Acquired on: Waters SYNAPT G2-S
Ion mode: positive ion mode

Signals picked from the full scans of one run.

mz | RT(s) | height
156.888 | 296 | 1.4e2
179.033 | 299 | 1.8e3
151.074 | 299 | 1.5e3
289.100 | 299 | 1.2e3
306.095 | 299 | 1.1e3
518.070 | 299 | 1.1e3
149.096 | 299 | 1.0e3
453.167 | 299 | 9.2e2
476.243 | 299 | 7.7e2
151.921 | 304 | 8.9e2
135.043 | 304 | 6.4e2
213.109 | 304 | 4.1e2
220.110 | 304 | 3.6e2
232.983 | 304 | 1.9e2
431.186 | 308 | 1.2e3
209.938 | 308 | 9.4e2
383.127 | 308 | 7.3e2
427.149 | 308 | 4.4e2
213.921 | 308 | 3.3e2
220.931 | 308 | 1.9e2
159.956 | 312 | 1.3e3
191.141 | 312 | 1.1e3
236.937 | 312 | 9.0e2
237.933 | 312 | 6.2e2
318.225 | 312 | 5.2e2
209.926 | 312 | 5.1e2
181.932 | 312 | 4.8e2
145.929 | 312 | 3.7e2
269.908 | 312 | 3.1e2
235.168 | 316 | 1.4e3
281.137 | 316 | 1.2e3
125.096 | 316 | 1.2e3
149.023 | 316 | 9.3e2
223.093 | 319 | 1.0e3
229.154 | 319 | 3.3e2
201.886 | 319 | 3.1e2
393.145 | 324 | 1.4e3
133.064 | 324 | 1.3e3
231.099 | 324 | 1.2e3
189.090 | 324 | 9.3e2
261.110 | 324 | 8.4e2
131.961 | 324 | 2.8e2
197.914 | 324 | 2.6e2
103.053 | 324 | 2.4e2
123.116 | 324 | 2.3e2
115.054 | 327 | 1.3e3
203.105 | 327 | 1.3e3
159.956 | 327 | 1.1e3
124.085 | 327 | 3.4e2
179.916 | 327 | 3.1e2
267.118 | 332 | 1.4e3
163.075 | 332 | 1.3e3
237.146 | 332 | 1.1e3
245.074 | 332 | 5.1e2
331.209 | 332 | 4.9e2
156.041 | 332 | 4.4e2
225.146 | 332 | 3.5e2
250.897 | 332 | 3.0e2
144.991 | 335 | 1.2e3
218.926 | 335 | 8.8e2
180.101 | 340 | 1.7e3
303.166 | 340 | 1.3e3
114.971 | 340 | 6.6e2
273.161 | 340 | 4.0e2
269.134 | 344 | 1.2e3
211.130 | 344 | 1.1e3
166.083 | 344 | 6.8e2
317.144 | 344 | 3.8e2
203.105 | 347 | 1.3e3
221.114 | 347 | 1.1e3
223.130 | 347 | 8.9e2
367.170 | 347 | 8.2e2
142.965 | 347 | 7.9e2
309.164 | 347 | 5.0e2
421.143 | 352 | 1.1e3
411.196 | 355 | 1.6e3
467.186 | 355 | 1.6e3
293.171 | 355 | 1.4e3
157.100 | 355 | 1.3e3
239.126 | 355 | 1.2e3
125.986 | 355 | 1.2e3
155.084 | 355 | 1.0e3
169.100 | 355 | 8.8e2
213.126 | 355 | 8.3e2
499.209 | 360 | 1.5e3
247.131 | 360 | 1.4e3
427.153 | 360 | 1.2e3
273.167 | 360 | 7.1e2
259.129 | 360 | 7.0e2
301.071 | 360 | 6.5e2
217.121 | 364 | 1.5e3
236.166 | 364 | 1.0e3
185.114 | 364 | 5.8e2
128.061 | 369 | 1.8e3
500.149 | 369 | 1.4e3
217.157 | 369 | 1.4e3
141.069 | 369 | 1.1e3
302.136 | 369 | 1.1e3
171.116 | 369 | 1.1e3
187.110 | 369 | 1.1e3
